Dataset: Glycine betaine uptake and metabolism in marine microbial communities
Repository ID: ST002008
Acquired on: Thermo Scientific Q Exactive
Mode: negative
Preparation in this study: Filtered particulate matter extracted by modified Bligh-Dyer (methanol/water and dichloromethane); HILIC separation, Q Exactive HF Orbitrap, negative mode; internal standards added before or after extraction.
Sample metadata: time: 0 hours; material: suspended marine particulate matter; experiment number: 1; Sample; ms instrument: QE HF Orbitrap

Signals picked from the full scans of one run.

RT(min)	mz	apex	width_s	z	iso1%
13.89	61.1145	1.1e6	11	-	-
13.89	60.8695	1.1e6	12	-	-
13.94	61.9951	1.2e7	507	-	-
13.95	60.9829	1.5e6	5	-	-
13.95	80.9639	1.2e6	129	-	-
13.95	216.8965	1.2e6	22	-	-
14.00	61.0165	1.3e6	9	-	-
14.02	118.9409	1.4e6	28	-	-
14.03	88.9868	2.5e6	19	-	-
14.03	61.0005	1.6e6	13	-	-
14.05	60.9957	7.7e6	15	-	-
14.06	136.9390	1.3e6	28	-	-
14.08	106.0399	5.3e6	14	-	-
14.10	65.0133	1.5e6	4	-	-
14.10	61.0003	1.5e6	17	-	-
14.11	60.9879	7.2e6	190	-	-
14.21	60.9830	1.3e6	15	-	-
14.21	90.9701	1.1e6	11	-	-
14.37	60.9831	1.4e6	13	-	-
14.37	61.0166	9.8e5	12	-	-
14.47	96.9589	1.1e8	4	-	-
14.47	98.9547	4.8e6	4	-	-
14.47	94.9794	1.2e6	208	-	-
14.47	118.9409	9.7e5	4	-	-
14.52	107.0351	2.8e6	7	-	-
14.53	106.0399	8.8e6	6	1	4
14.53	83.0239	2.7e6	6	-	-
14.53	109.0396	2.3e6	6	-	-
14.53	132.0556	1.4e6	10	-	-
14.53	65.0133	1.4e6	5	-	-
14.53	91.0290	1.3e6	6	-	-
14.53	145.0509	1.2e6	5	-	-
14.53	68.0130	9.3e5	5	-	-
14.69	60.9829	1.4e6	8	-	-
14.69	65.0133	1.3e6	10	-	-
14.72	60.9823	1.3e6	6	-	-
14.77	61.0010	1.4e6	15	-	-
14.87	107.0351	2.2e6	8	-	-
15.11	60.9830	1.0e6	6	-	-
15.12	96.9589	1.7e7	3	-	-
15.12	60.9830	1.5e6	24	-	-
15.22	61.0003	1.3e6	5	-	-
15.31	60.9958	7.2e6	139	-	-
15.35	107.0351	2.5e6	17	-	-
15.35	83.0238	1.7e6	6	-	-
15.35	145.0509	1.4e6	6	-	-
15.35	136.0505	9.9e5	4	-	-
15.41	60.9830	1.5e6	20	-	-
15.41	61.0013	9.4e5	9	-	-
15.42	116.9274	1.1e6	27	-	-
15.49	96.9589	3.1e7	4	-	-
15.49	337.9062	1.2e6	4	-	-
15.50	61.0004	1.5e6	38	-	-
15.52	60.9667	1.1e6	4	-	-
15.57	65.0133	1.1e6	4	-	-
15.58	60.9830	1.4e6	14	-	-
15.68	60.0079	2.3e6	18	-	-
15.71	60.9831	1.3e6	11	-	-
15.71	60.9666	9.8e5	13	-	-
15.72	60.0079	2.0e6	96	-	-
15.72	90.9701	1.5e6	113	-	-
15.72	209.0087	1.1e6	10	-	-
15.72	65.0133	1.1e6	4	-	-
15.79	106.0399	8.4e6	10	-	-
15.79	83.0238	2.8e6	5	-	-
15.79	109.0396	2.5e6	6	-	-
15.79	132.0556	1.5e6	14	1	7
15.79	91.0290	1.4e6	10	-	-
15.79	68.0129	1.1e6	5	-	-
15.91	61.0013	1.1e6	7	-	-
16.02	61.0005	1.4e6	21	-	-
16.05	60.9830	1.4e6	34	-	-
16.08	60.9666	1.1e6	13	-	-
16.15	61.0004	1.3e6	15	-	-
16.24	106.0399	1.1e7	6	1	6
16.24	107.0351	4.1e6	6	-	-
16.24	109.0396	3.5e6	4	1	5
16.24	83.0239	3.2e6	4	-	-
16.24	132.0556	2.2e6	6	-	-
16.24	145.0510	1.9e6	5	-	-
16.24	92.0242	1.3e6	4	-	-
16.24	131.0353	1.2e6	6	-	-
16.24	68.0129	1.1e6	4	-	-
16.24	148.0506	9.6e5	13	-	-
16.24	82.0286	9.5e5	5	-	-
16.38	65.0132	1.9e6	4	-	-
16.38	91.0289	1.3e6	5	-	-
16.38	68.0129	1.0e6	5	-	-
16.40	61.0003	1.6e6	29	-	-
16.49	60.9831	1.4e6	14	-	-
16.56	90.9701	1.5e6	44	-	-
16.57	83.0238	3.4e6	4	-	-
16.57	68.0129	1.4e6	8	-	-
16.57	65.0133	1.1e6	4	-	-
16.57	92.0242	1.1e6	4	-	-
16.57	82.0286	1.0e6	4	-	-
16.59	60.9833	1.3e6	12	-	-
16.70	60.9957	6.4e6	66	-	-
16.76	60.9667	9.8e5	5	-	-
16.84	60.9831	1.3e6	15	-	-
16.87	74.9926	1.6e6	188	-	-
16.89	107.0351	3.8e6	12	-	-
16.89	109.0395	3.2e6	12	1	5
16.89	83.0238	2.8e6	10	-	-
16.89	65.0133	1.5e6	6	-	-
16.89	136.0505	1.4e6	6	-	-
16.89	68.0129	1.3e6	7	-	-
16.89	66.0085	1.3e6	7	-	-
16.89	92.0242	1.2e6	11	-	-
16.89	148.0506	1.1e6	6	-	-
16.89	163.0616	1.1e6	6	-	-
16.89	122.0348	1.1e6	6	-	-
16.90	106.0399	9.2e6	12	-	-
16.90	145.0509	1.6e6	12	-	-
16.90	91.0289	1.4e6	12	-	-
17.00	61.0011	1.0e6	6	-	-
17.03	132.0556	1.9e6	12	-	-
17.03	131.0352	9.9e5	7	-	-
17.03	118.0399	9.4e5	5	-	-
17.12	61.0003	1.4e6	32	-	-
17.21	106.0399	8.6e6	9	-	-
17.21	109.0395	2.9e6	6	-	-
17.21	107.0351	2.8e6	16	-	-
17.21	132.0556	1.9e6	9	-	-
17.21	91.0289	1.5e6	11	-	-
17.21	145.0509	1.3e6	6	-	-
17.21	68.0129	1.0e6	4	-	-
17.21	92.0242	9.7e5	4	-	-
17.21	136.0505	9.5e5	8	-	-
17.31	60.9879	6.2e6	4	-	-
17.39	107.0357	1.0e6	8	-	-
17.45	60.9831	1.2e6	9	-	-
17.47	90.9701	1.6e6	11	-	-
17.61	60.0079	1.8e6	24	-	-
17.62	60.9667	9.9e5	8	-	-
17.64	90.9701	1.5e6	4	-	-
17.65	61.0004	1.3e6	29	-	-
17.70	60.9832	1.2e6	16	-	-
17.75	60.0079	1.8e6	67	-	-
17.91	61.0004	1.3e6	60	-	-
18.05	61.0013	1.2e6	5	-	-
18.08	61.9953	7.6e6	4	-	-
18.09	60.9667	1.0e6	20	-	-
18.24	60.9957	6.4e6	45	-	-
18.31	60.9829	1.4e6	15	-	-
18.33	90.9701	1.6e6	22	-	-
18.36	65.0133	1.3e6	7	-	-
18.41	106.0399	6.4e6	7	1	6
18.41	107.0351	2.7e6	7	-	-
18.41	109.0396	2.4e6	8	-	-
18.41	83.0238	2.1e6	9	-	-
18.41	132.0556	1.3e6	9	-	-
18.41	145.0510	1.1e6	7	-	-
18.41	68.0130	9.6e5	7	-	-
18.42	90.9701	1.5e6	6	-	-
18.44	60.9918	6.3e8	55	-	-
18.47	60.9831	1.2e6	5	-	-
18.47	61.0009	1.1e6	6	-	-
18.52	90.9701	1.6e6	21	-	-
18.63	145.0510	1.4e6	6	-	-
18.63	148.0506	9.5e5	8	-	-
18.63	136.0506	9.4e5	6	-	-
18.63	163.0617	9.3e5	4	-	-
18.72	60.9829	1.4e6	8	-	-
18.77	62.9960	7.1e6	55	1	2
18.79	61.0166	1.1e6	5	-	-
18.80	60.9827	1.1e6	5	-	-
18.93	60.9830	1.1e6	17	-	-
18.94	90.9701	1.6e6	6	-	-
18.99	60.0079	1.4e6	8	-	-
19.01	61.9952	7.8e6	4	-	-
19.12	60.9831	1.1e6	9	-	-
19.15	62.9960	7.1e6	80	-	-
19.15	90.9701	1.7e6	5	-	-
19.23	60.9918	6.3e8	80	1	1
19.30	90.9701	1.8e6	11	-	-
19.35	61.0001	1.3e6	28	-	-
19.35	60.9810	9.2e5	8	-	-
19.37	60.9666	9.2e5	6	-	-
19.38	60.9957	6.1e6	11	-	-
19.48	90.9701	1.7e6	9	-	-
19.48	61.0004	1.2e6	12	-	-
19.57	74.9925	1.7e6	153	-	-
19.60	60.9958	5.5e6	8	-	-
19.60	60.9667	1.2e6	6	-	-
19.62	90.9701	1.7e6	7	-	-
19.62	60.0079	1.7e6	42	1	9
19.62	60.9830	1.2e6	10	-	-
19.67	107.0351	2.4e6	8	-	-
19.67	145.0509	1.2e6	8	-	-
19.67	136.0505	1.0e6	12	-	-
19.67	148.0506	9.6e5	8	-	-
19.71	83.0238	2.4e6	16	-	-
19.71	109.0395	2.3e6	23	1	6
19.71	68.0129	9.8e5	15	-	-
19.71	65.0132	9.6e5	16	-	-
19.79	107.0352	1.7e6	8	-	-
19.79	61.0165	1.1e6	5	-	-
19.79	60.9666	1.0e6	11	-	-
19.81	60.9828	9.6e5	4	-	-
19.84	60.9878	6.9e6	128	-	-
19.84	60.0079	1.6e6	54	-	-
19.85	90.9701	1.7e6	14	-	-
20.01	60.9831	1.3e6	17	-	-
20.07	90.9701	1.7e6	13	-	-
20.09	106.0398	7.7e6	16	1	6
20.09	107.0351	3.0e6	10	-	-
20.09	132.0556	1.3e6	16	1	10
20.09	145.0509	1.2e6	16	-	-
20.14	60.9957	6.0e6	25	-	-
20.15	90.9701	1.7e6	6	-	-
20.18	74.9925	1.7e6	105	-	-
20.28	90.9701	1.8e6	8	-	-
20.33	60.9832	1.1e6	21	-	-
20.45	60.9667	1.1e6	8	-	-
20.47	61.0005	1.2e6	53	-	-
20.53	90.9701	2.0e6	19	-	-
20.56	60.9828	1.2e6	13	-	-
20.59	62.9960	6.6e6	67	-	-
20.62	60.9918	6.0e8	67	-	-
20.69	61.0004	1.1e6	12	-	-
20.77	83.0238	2.2e6	9	-	-
20.77	65.0132	1.1e6	4	-	-
20.86	90.9701	1.8e6	25	-	-
20.88	60.9955	5.5e6	6	-	-
20.91	60.9835	9.9e5	5	-	-
21.00	60.9668	1.3e6	4	-	-
21.07	60.9827	1.0e6	4	-	-
21.08	60.9955	5.4e6	11	-	-
21.15	61.0165	1.0e6	5	-	-
21.16	60.9828	1.1e6	8	-	-
21.19	61.0007	1.1e6	25	-	-
21.22	60.9831	1.1e6	23	-	-
21.24	90.9701	1.9e6	18	-	-
21.29	132.0556	1.1e6	27	-	-
21.32	61.9953	7.8e6	4	-	-
21.40	90.9701	1.8e6	7	-	-
21.46	60.9918	5.4e8	6	1	1
21.51	132.0556	1.5e6	11	-	-
21.51	60.9668	1.1e6	3	-	-
